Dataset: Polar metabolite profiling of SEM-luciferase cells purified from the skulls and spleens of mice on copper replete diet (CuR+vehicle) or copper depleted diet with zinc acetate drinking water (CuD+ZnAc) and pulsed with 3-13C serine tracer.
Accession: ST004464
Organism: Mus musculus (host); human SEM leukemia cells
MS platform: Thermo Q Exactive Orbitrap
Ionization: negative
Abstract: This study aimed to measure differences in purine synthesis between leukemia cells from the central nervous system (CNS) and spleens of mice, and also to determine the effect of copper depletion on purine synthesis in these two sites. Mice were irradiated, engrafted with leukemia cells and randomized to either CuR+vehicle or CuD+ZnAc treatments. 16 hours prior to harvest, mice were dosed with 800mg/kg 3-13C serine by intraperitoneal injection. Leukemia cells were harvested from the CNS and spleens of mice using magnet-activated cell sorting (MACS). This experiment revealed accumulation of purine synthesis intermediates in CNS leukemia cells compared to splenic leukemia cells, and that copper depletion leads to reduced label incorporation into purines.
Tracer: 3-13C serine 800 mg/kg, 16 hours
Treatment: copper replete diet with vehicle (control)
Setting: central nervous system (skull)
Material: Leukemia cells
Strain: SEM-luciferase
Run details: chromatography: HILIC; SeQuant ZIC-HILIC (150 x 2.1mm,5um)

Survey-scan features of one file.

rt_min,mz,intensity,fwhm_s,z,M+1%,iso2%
7.33,323.044,1.2e6,16,-,-,-
7.33,351.039,1.1e6,21,-,-,-
7.33,202.974,6.7e5,10,-,-,-
7.33,317.016,6.6e5,9,-,-,-
7.33,305.033,6.4e5,21,-,-,-
7.33,362.055,5.6e5,44,-,-,-
7.33,165.037,5.1e5,7,-,-,-
7.33,213.018,4.5e5,8,-,-,-
7.33,196.066,4.5e5,10,-,-,-
7.33,248.055,4.3e5,9,-,-,-
7.33,229.036,2.6e5,29,-,-,-
7.35,289.038,4.2e6,17,1,9,-
7.35,132.868,2.9e6,26,-,-,-
7.35,311.063,2.1e6,13,-,-,-
7.35,175.017,2.1e6,7,-,-,-
7.35,396.972,2.0e6,22,-,-,-
7.35,347.044,1.7e6,23,-,-,-
7.35,318.053,1.4e6,20,-,-,-
7.35,319.032,1.2e6,11,-,-,-
7.35,136.863,1.1e6,17,-,-,-
7.35,116.983,1.0e6,38,-,-,-
7.35,127.999,8.3e5,30,-,-,-
7.35,343.054,7.1e5,15,-,-,-
7.35,335.027,6.9e5,15,-,-,-
7.35,540.987,6.4e5,8,-,-,-
7.35,316.037,3.7e5,13,-,-,-
7.37,170.834,1.4e6,18,-,-,-
7.37,233.079,1.1e6,11,-,-,-
7.37,288.042,1.1e6,18,-,-,-
7.37,200.021,5.4e5,21,-,-,-
7.37,307.067,3.8e5,10,-,-,-
7.39,112.988,2.9e6,15,-,-,-
7.39,168.837,1.1e6,16,-,-,-
7.39,385.064,7.2e5,10,-,-,-
7.39,346.048,5.1e5,18,-,-,-
7.39,246.020,5.1e5,9,-,-,-
7.39,187.026,4.9e5,16,-,-,-
7.39,100.012,4.3e5,11,-,-,-
7.39,374.043,3.9e5,8,-,-,-
7.41,145.006,3.5e6,19,-,-,-
7.41,94.925,3.4e6,25,-,-,-
7.41,154.015,2.1e6,77,-,-,-
7.41,160.992,1.4e6,21,-,-,-
7.41,215.068,1.1e6,13,-,-,-
7.41,108.902,8.5e5,15,-,-,-
7.41,303.050,6.9e5,8,-,-,-
7.41,179.020,5.3e5,13,-,-,-
7.41,129.039,5.2e5,16,-,-,-
7.41,193.024,4.5e5,7,-,-,-
7.41,331.047,4.1e5,10,-,-,-
7.41,163.841,3.7e5,7,-,-,-
7.43,175.017,4.2e6,14,-,-,-
7.43,175.015,2.1e6,15,-,-,-
7.43,162.041,4.3e5,9,-,-,-
7.43,371.048,3.8e5,17,-,-,-
7.44,134.895,5.4e5,16,-,-,-
7.44,226.019,4.5e5,77,-,-,-
7.46,179.057,2.4e6,15,-,-,-
7.46,290.089,2.1e6,15,-,-,-
7.46,144.997,8.8e5,19,-,-,-
7.46,275.055,7.0e5,21,-,-,-
7.46,249.062,6.9e5,14,-,-,-
7.46,313.034,6.6e5,23,-,-,-
7.46,245.008,6.1e5,16,-,-,-
7.46,570.999,6.0e5,22,-,-,-
7.46,217.036,5.9e5,15,-,-,-
7.46,320.052,5.9e5,18,-,-,-
7.46,230.998,5.7e5,13,-,-,-
7.48,145.061,3.5e6,15,-,-,-
7.48,219.052,3.0e6,33,-,-,-
7.48,246.058,1.5e6,37,-,-,-
7.48,174.962,1.1e6,15,-,-,-
7.48,189.089,8.5e5,24,-,-,-
7.48,328.062,7.2e5,22,-,-,-
7.48,373.079,5.8e5,9,-,-,-
7.48,112.012,5.2e5,10,-,-,-
7.50,326.066,1.7e6,9,-,-,-
7.50,222.992,9.1e5,19,-,-,-
7.52,247.047,2.2e6,62,-,-,-
7.52,96.922,6.3e5,25,-,-,-
7.52,166.015,5.6e5,26,-,-,-
7.52,379.034,5.4e5,7,-,-,-
7.56,144.967,3.7e6,15,-,-,-
7.56,338.046,8.3e5,33,-,-,-
7.56,110.899,4.3e5,19,-,-,-
7.58,215.033,3.2e6,37,-,-,-
7.58,345.028,1.7e6,26,-,-,-
7.58,86.001,9.5e5,25,-,-,-
7.58,142.973,7.3e5,11,-,-,-
7.58,214.013,6.5e5,13,-,-,-
7.60,144.007,3.8e6,37,-,-,-
7.60,166.039,1.9e6,15,-,-,-
7.60,178.976,1.1e6,26,-,-,-
7.60,91.717,7.8e5,16,-,-,-
7.60,344.032,5.6e5,14,-,-,-
7.62,196.986,2.6e6,25,-,-,-
7.62,166.028,1.2e6,13,-,-,-
7.62,185.004,1.0e6,27,-,-,-
7.62,288.121,6.7e5,8,-,-,-
7.62,140.976,6.0e5,16,-,-,-
7.64,72.943,1.9e6,23,-,-,-
7.64,329.033,1.7e6,22,-,-,-
7.64,183.992,7.8e5,11,-,-,-
7.64,350.032,6.4e5,17,-,-,-
7.64,291.073,5.5e5,22,-,-,-
7.64,307.032,4.4e5,14,-,-,-
7.65,145.026,2.0e6,19,-,-,-
7.65,201.022,1.7e6,21,-,-,-
7.65,162.840,1.5e6,24,-,-,-
7.65,244.024,1.2e6,31,-,-,-
7.65,144.994,1.2e6,10,-,-,-
7.65,439.150,1.1e6,10,-,-,-
7.67,130.051,1.9e6,24,-,-,-
7.67,391.034,1.6e6,21,-,-,-
7.67,145.030,1.4e6,13,-,-,-
7.67,70.946,1.3e6,19,-,-,-
7.67,206.031,1.2e6,37,-,-,-
7.67,160.843,1.1e6,37,-,-,-
7.67,217.030,1.1e6,30,-,-,-
7.67,198.983,1.0e6,24,-,-,-
7.67,243.975,7.7e5,14,-,-,-
7.67,328.037,6.0e5,15,-,-,-
7.67,112.012,4.6e5,8,-,-,-
7.69,293.077,4.0e6,18,-,-,-
7.69,103.004,3.6e6,11,-,-,-
7.69,279.000,3.3e6,23,-,-,-
7.69,183.007,2.5e6,42,-,-,-
7.69,124.988,2.0e6,34,-,-,-
7.69,295.074,1.3e6,16,-,-,-
7.69,145.038,1.2e6,14,-,-,-
7.69,201.018,1.0e6,30,-,-,-
7.69,217.036,8.8e5,17,-,-,-
7.69,174.041,8.8e5,23,-,-,-
7.69,278.003,8.3e5,24,-,-,-
7.69,185.013,8.0e5,7,-,-,-
7.69,193.024,7.3e5,29,-,-,-
7.69,199.025,6.3e5,13,-,-,-
7.69,293.053,6.0e5,13,-,-,-
7.69,335.027,5.6e5,9,-,-,-
7.69,376.043,5.4e5,10,-,-,-
7.71,228.010,2.1e6,48,-,-,-
7.71,123.062,1.6e6,19,-,-,-
7.71,161.036,1.5e6,48,-,-,-
7.71,163.074,1.3e6,19,-,-,-
7.71,88.988,1.2e6,27,-,-,-
7.71,197.982,8.0e5,17,-,-,-
7.71,74.940,7.6e5,25,-,-,-
7.71,140.984,7.4e5,16,-,-,-
7.73,175.036,3.6e6,14,-,-,-
7.73,74.025,1.1e6,11,-,-,-
7.73,187.026,9.1e5,16,-,-,-
7.73,174.999,6.0e5,15,-,-,-
7.73,142.015,5.1e5,15,-,-,-
7.73,313.034,5.1e5,17,-,-,-
7.73,327.058,4.5e5,21,-,-,-
7.75,144.003,3.2e6,17,-,-,-
7.75,549.176,1.1e6,11,-,-,-
7.75,666.127,8.1e5,15,-,-,-
7.75,331.046,7.8e5,19,-,-,-
7.77,112.988,3.9e6,22,-,-,-
7.77,229.997,3.0e6,22,1,26,-
7.77,174.963,2.2e6,10,-,-,-
7.77,229.001,1.6e6,18,-,-,-
7.77,215.057,1.5e6,15,-,-,-
7.77,275.042,1.4e6,16,-,-,-
7.77,235.047,1.3e6,22,-,-,-
7.77,305.053,1.1e6,16,-,-,-
7.77,409.100,1.1e6,31,-,-,-
7.77,237.062,1.0e6,13,-,-,-
7.77,233.067,1.0e6,25,-,-,-
7.77,177.041,9.0e5,16,-,-,-
7.77,155.035,8.5e5,18,-,-,-
7.77,179.020,8.4e5,22,-,-,-
7.77,366.058,7.9e5,15,-,-,-
7.77,245.008,7.8e5,10,-,-,-
7.77,335.080,5.7e5,21,-,-,-
7.77,100.012,5.5e5,16,-,-,-
7.77,200.025,5.4e5,19,-,-,-
7.77,172.026,5.2e5,16,-,-,-
7.77,364.992,5.1e5,7,-,-,-
7.77,243.052,4.1e5,21,-,-,-
7.79,175.086,2.0e6,8,-,-,-
7.79,588.178,1.9e6,13,1,31,-
7.79,212.999,1.6e6,11,-,-,-
7.79,125.025,1.6e6,19,-,-,-
7.79,391.090,1.2e6,17,-,-,-
7.79,379.071,1.2e6,18,-,-,-
7.79,141.981,8.7e5,24,-,-,-
7.79,324.067,7.7e5,37,-,-,-
7.79,262.066,6.6e5,13,-,-,-
7.79,85.005,6.2e5,22,-,-,-
7.79,193.008,6.1e5,26,-,-,-
7.79,387.080,4.8e5,6,-,-,-
7.81,357.069,2.9e6,10,-,-,-
7.81,368.090,1.6e6,10,-,-,-
7.83,337.060,2.7e6,16,1,13,-
7.83,175.089,2.0e6,8,-,-,-
7.83,422.145,1.8e6,8,-,-,-
7.83,336.063,8.2e5,10,-,-,-
7.83,395.066,7.2e5,15,-,-,-
